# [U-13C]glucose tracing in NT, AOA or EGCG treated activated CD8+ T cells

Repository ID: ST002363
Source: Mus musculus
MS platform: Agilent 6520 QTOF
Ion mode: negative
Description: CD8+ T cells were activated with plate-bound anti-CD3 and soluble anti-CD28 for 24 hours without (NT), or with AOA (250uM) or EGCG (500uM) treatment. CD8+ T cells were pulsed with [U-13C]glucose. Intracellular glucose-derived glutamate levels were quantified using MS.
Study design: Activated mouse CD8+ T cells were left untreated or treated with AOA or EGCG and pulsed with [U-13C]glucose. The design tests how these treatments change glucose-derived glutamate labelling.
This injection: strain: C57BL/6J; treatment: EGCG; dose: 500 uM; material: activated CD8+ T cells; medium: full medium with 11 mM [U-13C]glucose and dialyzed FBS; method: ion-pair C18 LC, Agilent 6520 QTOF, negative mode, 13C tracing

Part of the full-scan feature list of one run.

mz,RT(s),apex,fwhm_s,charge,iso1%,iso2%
523.017,207,1.4e3,28,-,-,-
477.022,207,1.3e3,3,-,-,-
537.015,207,1.2e3,4,-,-,-
339.004,207,2.6e3,60,-,-,-
295.011,207,2.4e3,5,-,-,-
313.010,207,2.1e3,6,-,-,-
353.008,207,1.8e3,4,-,-,-
271.010,207,1.8e3,7,-,-,-
275.090,207,1.6e3,4,-,-,-
547.025,207,1.2e3,4,-,-,-
273.013,207,3.1e3,46,-,-,-
331.006,207,2.7e3,8,-,-,-
299.010,207,2.6e3,5,-,-,-
180.994,207,2.4e3,8,-,-,-
419.011,207,2.2e3,35,1,24,-
283.001,207,2.1e3,3,-,-,-
191.009,207,2.0e3,27,-,-,-
278.999,207,1.9e3,5,-,-,-
203.044,207,1.8e3,1,-,-,-
519.016,207,1.5e3,9,-,-,-
521.021,207,1.3e3,2,-,-,-
351.006,207,2.8e3,14,-,-,-
345.011,207,2.0e3,4,-,-,-
371.009,207,1.9e3,27,-,-,-
561.019,207,1.2e3,18,-,-,-
247.002,208,2.7e3,11,-,-,-
159.037,208,2.5e3,2,-,-,-
455.011,208,2.2e3,41,-,-,-
365.011,208,1.9e3,31,-,-,-
407.008,208,1.7e3,13,-,-,-
199.015,208,1.1e3,2,-,-,-
301.006,208,2.6e3,16,-,-,-
333.010,208,2.5e3,7,1,23,-
413.014,208,2.2e3,16,1,29,-
191.007,208,2.1e3,4,-,-,-
487.011,208,1.9e3,31,-,-,-
497.016,208,1.4e3,3,-,-,-
543.017,208,1.3e3,9,-,-,-
215.002,208,1.3e3,9,-,-,-
135.012,208,1.2e3,4,-,-,-
555.023,208,1.1e3,2,-,-,-
162.993,208,4.4e3,12,-,-,-
168.998,208,1.6e3,2,-,-,-
533.016,208,1.4e3,37,-,-,-
521.013,208,1.2e3,7,-,-,-
541.017,208,1.2e3,3,-,-,-
537.022,208,1.2e3,8,-,-,-
252.998,208,2.3e3,11,-,-,-
229.000,208,2.2e3,12,-,-,-
231.002,208,2.2e3,2,-,-,-
255.006,208,2.1e3,3,-,-,-
211.002,208,1.3e3,5,-,-,-
547.017,208,1.1e3,26,-,-,-
319.004,209,2.7e3,11,-,-,-
247.057,209,2.1e3,10,-,-,-
441.007,209,2.0e3,16,-,-,-
463.017,209,1.8e3,2,-,-,-
461.015,209,1.7e3,22,-,-,-
242.996,209,1.7e3,3,-,-,-
275.087,209,1.3e3,3,-,-,-
373.008,209,2.8e3,24,1,16,-
409.011,209,1.8e3,2,-,-,-
140.997,209,1.2e3,6,-,-,-
118.992,209,3.6e3,10,-,-,-
264.998,209,2.5e3,8,-,-,-
485.010,209,1.5e3,25,-,-,-
281.095,209,1.3e3,3,-,-,-
142.993,209,1.2e3,3,-,-,-
114.994,209,2.4e3,10,-,-,-
337.005,209,2.3e3,4,-,-,-
383.011,209,2.1e3,29,-,-,-
445.016,209,2.1e3,29,-,-,-
311.004,209,1.7e3,29,-,-,-
171.041,209,1.1e3,2,-,-,-
263.008,210,2.0e3,6,-,-,-
203.050,210,1.9e3,2,-,-,-
329.004,210,1.9e3,3,-,-,-
134.893,210,1.6e3,24,-,-,-
525.017,210,1.3e3,16,-,-,-
162.063,210,1.2e3,4,-,-,-
246.999,210,2.4e3,2,-,-,-
327.005,210,2.3e3,13,-,-,-
325.004,210,2.2e3,3,-,-,-
213.003,210,2.1e3,4,-,-,-
205.016,210,1.8e3,10,-,-,-
293.002,210,1.7e3,17,-,-,-
381.010,210,2.5e3,9,-,-,-
217.022,210,2.4e3,4,-,-,-
223.001,210,2.1e3,8,-,-,-
389.009,210,1.9e3,15,-,-,-
361.004,210,1.9e3,2,-,-,-
531.000,210,1.7e3,2,-,-,-
483.014,210,1.5e3,6,-,-,-
515.017,210,1.5e3,12,-,-,-
535.008,210,1.1e3,2,-,-,-
269.002,211,2.6e3,2,-,-,-
315.006,211,2.4e3,4,-,-,-
405.007,211,2.2e3,2,-,-,-
385.006,211,1.9e3,38,-,-,-
427.012,211,1.7e3,28,-,-,-
457.013,211,1.6e3,18,-,-,-
219.104,211,1.5e3,5,-,-,-
379.005,211,2.1e3,29,-,-,-
411.007,211,2.0e3,2,-,-,-
487.017,211,1.6e3,8,-,-,-
453.014,211,1.5e3,4,-,-,-
545.016,211,1.4e3,22,-,-,-
559.024,211,1.3e3,5,-,-,-
281.007,211,2.1e3,3,-,-,-
135.011,211,1.3e3,2,-,-,-
234.062,211,1.2e3,11,-,-,-
333.006,211,2.2e3,2,-,-,-
429.016,211,1.5e3,1,-,-,-
529.016,211,1.3e3,18,-,-,-
233.029,211,1.3e3,3,-,-,-
309.001,211,3.3e3,8,-,-,-
299.012,211,2.9e3,14,-,-,-
295.017,211,2.4e3,5,-,-,-
229.005,211,1.7e3,5,-,-,-
134.962,211,1.6e3,9,-,-,-
487.011,211,1.6e3,1,-,-,-
493.016,211,1.5e3,22,-,-,-
265.146,211,1.2e3,8,-,-,-
337.011,212,2.4e3,2,-,-,-
477.019,212,2.0e3,14,-,-,-
343.006,212,2.0e3,5,-,-,-
441.010,212,1.7e3,5,-,-,-
189.034,212,1.4e3,4,-,-,-
497.019,212,1.3e3,8,-,-,-
503.013,212,1.3e3,17,-,-,-
305.010,212,2.2e3,2,-,-,-
469.013,212,2.0e3,8,-,-,-
499.007,212,1.6e3,2,-,-,-
580.999,212,1.2e3,9,-,-,-
308.114,212,2.9e3,18,-,-,-
423.006,212,2.3e3,45,-,-,-
103.003,212,1.8e3,12,-,-,-
427.017,212,1.7e3,11,-,-,-
443.012,212,1.7e3,10,-,-,-
227.967,212,1.5e3,6,-,-,-
551.016,212,1.3e3,8,-,-,-
233.023,212,1.3e3,4,-,-,-
431.010,212,2.4e3,32,-,-,-
313.012,212,2.3e3,2,-,-,-
114.995,212,2.2e3,4,-,-,-
186.999,212,1.4e3,4,-,-,-
142.993,212,1.1e3,3,-,-,-
331.010,213,2.4e3,2,-,-,-
281.096,213,2.1e3,8,-,-,-
347.012,213,1.6e3,1,-,-,-
501.020,213,1.5e3,27,-,-,-
515.020,213,1.4e3,9,-,-,-
309.108,213,1.4e3,16,-,-,-
495.016,213,1.6e3,21,-,-,-
153.003,213,1.6e3,7,-,-,-
537.018,213,1.3e3,23,-,-,-
197.001,213,1.3e3,3,-,-,-
217.019,213,2.6e3,4,-,-,-
237.000,213,2.1e3,10,-,-,-
281.014,213,2.1e3,2,-,-,-
555.016,213,1.2e3,26,-,-,-
241.010,213,2.8e3,3,-,-,-
333.010,213,2.2e3,8,-,-,-
265.001,213,2.0e3,6,-,-,-
397.011,213,1.9e3,15,-,-,-
303.005,213,1.9e3,8,-,-,-
415.017,213,1.7e3,5,1,29,-
441.015,213,1.6e3,4,-,-,-
200.999,213,1.3e3,5,-,-,-
150.999,213,1.2e3,8,-,-,-
228.999,214,1.8e3,4,-,-,-
261.030,214,1.6e3,6,-,-,-
421.015,214,1.5e3,2,-,-,-
161.006,214,1.1e3,3,-,-,-
285.003,214,3.2e3,17,-,-,-
417.008,214,2.2e3,30,-,-,-
220.997,214,1.9e3,8,-,-,-
229.004,214,1.9e3,3,-,-,-
168.998,214,1.5e3,4,-,-,-
511.012,214,1.4e3,9,-,-,-
165.011,214,1.2e3,8,-,-,-
259.005,214,3.5e3,6,-,-,-
172.041,214,2.8e3,26,-,-,-
188.990,214,2.5e3,7,-,-,-
425.012,214,1.9e3,9,-,-,-
221.001,214,1.6e3,3,-,-,-
353.005,214,1.6e3,1,-,-,-
271.008,214,1.6e3,4,-,-,-
515.016,214,1.3e3,5,-,-,-
332.095,214,1.2e3,6,-,-,-
587.019,214,1.2e3,11,-,-,-
213.005,214,2.1e3,2,-,-,-
287.008,214,2.1e3,2,-,-,-
251.004,214,2.1e3,17,-,-,-
395.013,214,2.1e3,16,-,-,-
495.022,214,1.6e3,12,-,-,-
513.018,215,1.9e3,17,-,-,-
311.011,215,1.9e3,5,-,-,-
421.013,215,1.8e3,16,-,-,-
252.999,215,2.3e3,8,-,-,-
281.009,215,1.9e3,2,-,-,-
499.013,215,1.7e3,34,-,-,-
453.010,215,1.5e3,4,-,-,-
303.010,215,1.5e3,2,-,-,-
489.015,215,1.4e3,1,-,-,-
179.008,215,1.1e3,2,-,-,-
323.009,215,2.7e3,22,-,-,-
423.013,215,1.9e3,2,1,25,-
260.043,215,1.1e3,3,-,-,-
630.997,215,1.1e3,24,-,-,-
219.001,215,2.3e3,2,-,-,-
289.010,215,2.2e3,14,-,-,-
153.001,215,2.0e3,3,-,-,-
278.998,215,1.7e3,3,-,-,-
315.008,215,1.6e3,2,-,-,-
135.008,215,1.3e3,8,-,-,-
339.196,215,1.2e3,4,-,-,-
579.019,215,1.1e3,7,-,-,-
399.010,216,2.6e3,24,-,-,-
405.011,216,2.0e3,6,-,-,-
343.010,216,2.0e3,3,-,-,-
401.009,216,1.9e3,1,-,-,-
283.008,216,1.8e3,6,-,-,-
239.001,216,1.5e3,5,-,-,-
483.017,216,1.5e3,28,-,-,-
557.020,216,1.3e3,11,-,-,-
175.021,216,2.4e3,10,-,-,-
103.005,216,2.3e3,9,-,-,-
305.015,216,1.9e3,3,-,-,-
449.009,216,1.8e3,22,-,-,-
191.012,216,1.5e3,3,-,-,-
255.003,216,1.4e3,1,-,-,-
485.016,216,1.3e3,5,-,-,-
197.003,216,1.1e3,2,-,-,-
295.021,216,2.7e3,4,-,-,-
351.009,216,2.5e3,18,-,-,-
202.997,216,2.0e3,2,-,-,-
103.007,216,2.0e3,6,-,-,-
281.004,216,2.0e3,2,-,-,-
471.014,216,1.5e3,6,-,-,-
233.030,216,1.4e3,2,-,-,-
363.016,216,2.1e3,9,-,-,-
333.015,216,2.0e3,2,-,-,-
559.018,216,1.2e3,4,-,-,-
244.998,217,2.9e3,6,-,-,-
331.010,217,2.3e3,22,-,-,-
264.999,217,2.1e3,5,-,-,-
441.009,217,1.6e3,5,-,-,-
407.014,217,1.6e3,2,-,-,-
267.008,217,3.7e3,27,-,-,-
361.006,217,2.1e3,8,-,-,-
345.008,217,1.9e3,9,-,-,-
313.007,217,1.7e3,3,-,-,-
475.014,217,1.6e3,40,-,-,-
189.034,217,1.5e3,3,-,-,-
131.035,217,1.5e3,5,-,-,-
210.999,217,1.4e3,1,-,-,-
329.006,217,1.9e3,8,-,-,-
467.011,217,1.7e3,25,-,-,-
465.015,217,1.7e3,10,-,-,-
353.008,217,1.7e3,7,-,-,-
253.001,217,2.1e3,4,-,-,-
469.016,217,1.7e3,20,-,-,-
551.022,217,1.2e3,8,-,-,-
335.007,218,1.9e3,2,-,-,-
347.008,218,1.8e3,18,-,-,-
415.012,218,1.6e3,8,-,-,-
527.023,218,1.4e3,16,-,-,-
569.019,218,1.2e3,25,-,-,-
401.011,218,1.8e3,3,-,-,-
441.016,218,1.6e3,3,-,-,-
545.019,218,1.3e3,9,-,-,-
563.016,218,1.3e3,29,-,-,-
261.027,218,1.5e3,1,-,-,-
403.012,218,1.5e3,3,-,-,-
309.002,218,2.4e3,21,-,-,-
381.015,218,2.2e3,1,-,-,-
315.012,218,1.6e3,3,-,-,-
303.014,218,1.6e3,2,-,-,-
275.003,218,1.5e3,2,-,-,-
521.016,218,1.4e3,8,-,-,-
189.038,218,1.3e3,3,-,-,-
553.018,218,1.3e3,30,-,-,-
281.008,219,1.8e3,1,-,-,-
533.015,219,1.5e3,4,-,-,-
173.022,219,1.4e3,2,-,-,-
301.006,219,2.2e3,2,-,-,-
429.015,219,1.6e3,5,-,-,-
443.016,219,1.6e3,2,-,-,-
355.007,219,2.3e3,2,-,-,-
387.012,219,2.2e3,14,-,-,-
205.015,219,1.5e3,3,-,-,-
307.006,219,2.0e3,4,-,-,-
411.016,219,1.5e3,1,-,-,-
491.019,219,1.4e3,3,-,-,-
238.992,219,1.4e3,2,-,-,-
485.014,219,1.3e3,10,-,-,-
517.012,219,1.2e3,2,-,-,-
210.991,220,2.0e3,3,-,-,-
419.015,220,1.9e3,23,-,-,-
261.032,220,1.8e3,2,-,-,-
407.009,220,1.5e3,20,-,-,-
303.007,220,1.5e3,3,-,-,-
217.023,220,2.5e3,6,-,-,-
401.016,220,1.7e3,2,-,-,-
242.995,220,1.4e3,2,-,-,-
238.999,220,1.3e3,2,-,-,-
511.019,220,1.2e3,5,-,-,-
233.023,220,1.2e3,3,-,-,-
333.008,220,2.0e3,3,-,-,-
453.014,220,1.6e3,16,-,-,-
283.005,220,1.4e3,2,-,-,-
340.203,220,1.3e3,6,-,-,-
541.022,220,1.2e3,17,-,-,-
525.020,220,1.2e3,10,-,-,-
69.999,221,2.0e3,10,-,-,-
207.007,221,1.3e3,3,-,-,-
497.015,221,1.2e3,3,-,-,-
296.989,221,3.6e3,2,-,-,-
263.012,221,1.6e3,2,-,-,-
465.019,221,1.3e3,2,-,-,-
581.004,221,1.3e3,7,-,-,-
227.970,221,1.3e3,8,-,-,-
116.002,221,1.3e3,2,-,-,-
275.059,221,1.2e3,1,-,-,-
529.017,221,1.1e3,2,-,-,-
168.999,221,1.1e3,4,-,-,-
114.994,222,3.4e3,12,-,-,-
217.020,222,2.2e3,4,-,-,-
253.002,222,1.7e3,1,-,-,-
218.999,222,1.8e3,11,-,-,-
223.003,222,1.6e3,3,-,-,-
265.004,222,1.6e3,4,-,-,-
213.965,222,2.2e3,5,-,-,-
241.004,222,2.0e3,2,-,-,-
229.003,222,1.5e3,2,-,-,-
153.001,222,4.3e3,10,-,-,-
244.994,222,2.7e3,4,-,-,-
170.995,222,2.2e3,7,-,-,-
409.010,222,1.5e3,2,-,-,-
565.020,222,1.2e3,3,-,-,-
349.010,223,2.7e3,29,-,-,-
281.012,223,1.7e3,4,-,-,-
167.016,223,1.6e3,5,-,-,-
301.010,223,1.7e3,2,-,-,-
479.014,223,1.4e3,3,-,-,-
454.109,223,1.3e3,4,-,-,-
381.011,223,2.5e3,16,-,-,-
367.006,223,2.4e3,33,-,-,-
329.008,223,1.6e3,5,-,-,-
515.018,223,1.3e3,17,1,26,-
268.998,223,2.2e3,5,-,-,-
319.010,223,2.0e3,2,-,-,-
409.017,223,1.5e3,2,-,-,-
161.044,224,3.8e3,27,-,-,-
337.012,224,2.2e3,7,-,-,-
305.006,224,1.9e3,3,-,-,-
449.013,224,1.8e3,7,-,-,-
180.999,224,1.6e3,3,-,-,-
471.016,224,1.4e3,6,-,-,-
457.012,224,1.4e3,2,-,-,-
187.001,224,1.2e3,5,-,-,-
228.067,224,1.2e3,2,-,-,-
587.018,224,1.2e3,4,-,-,-
235.002,224,4.1e3,29,-,-,-
363.015,224,2.0e3,11,-,-,-
379.009,224,1.9e3,13,-,-,-
303.005,224,1.7e3,2,-,-,-
425.012,224,1.7e3,14,-,-,-
189.050,224,1.6e3,2,-,-,-
353.016,224,1.5e3,2,-,-,-
533.021,224,1.4e3,15,-,-,-
509.019,224,1.3e3,16,-,-,-
259.077,224,1.3e3,3,-,-,-
565.026,224,1.2e3,3,-,-,-
555.021,224,1.2e3,7,-,-,-
188.985,224,3.7e3,10,-,-,-
185.007,224,3.4e3,21,-,-,-
413.019,224,2.0e3,5,-,-,-
237.003,224,1.7e3,2,-,-,-
487.015,224,1.6e3,9,-,-,-
507.016,224,1.4e3,20,-,-,-
173.024,224,1.4e3,3,-,-,-
298.155,224,1.2e3,3,-,-,-
575.020,224,1.2e3,19,-,-,-
202.998,224,3.2e3,12,-,-,-
220.995,224,2.2e3,8,-,-,-
305.014,224,1.9e3,2,-,-,-
441.014,224,1.6e3,14,-,-,-
505.015,224,1.5e3,22,-,-,-
483.022,224,1.4e3,2,-,-,-
207.009,224,1.4e3,4,-,-,-
551.023,224,1.2e3,4,-,-,-
335.002,225,2.5e3,19,-,-,-
244.997,225,2.4e3,11,-,-,-
311.014,225,2.3e3,13,-,-,-
281.015,225,2.1e3,2,-,-,-
375.007,225,1.9e3,24,-,-,-
313.009,225,1.9e3,5,-,-,-
251.006,225,1.7e3,11,-,-,-
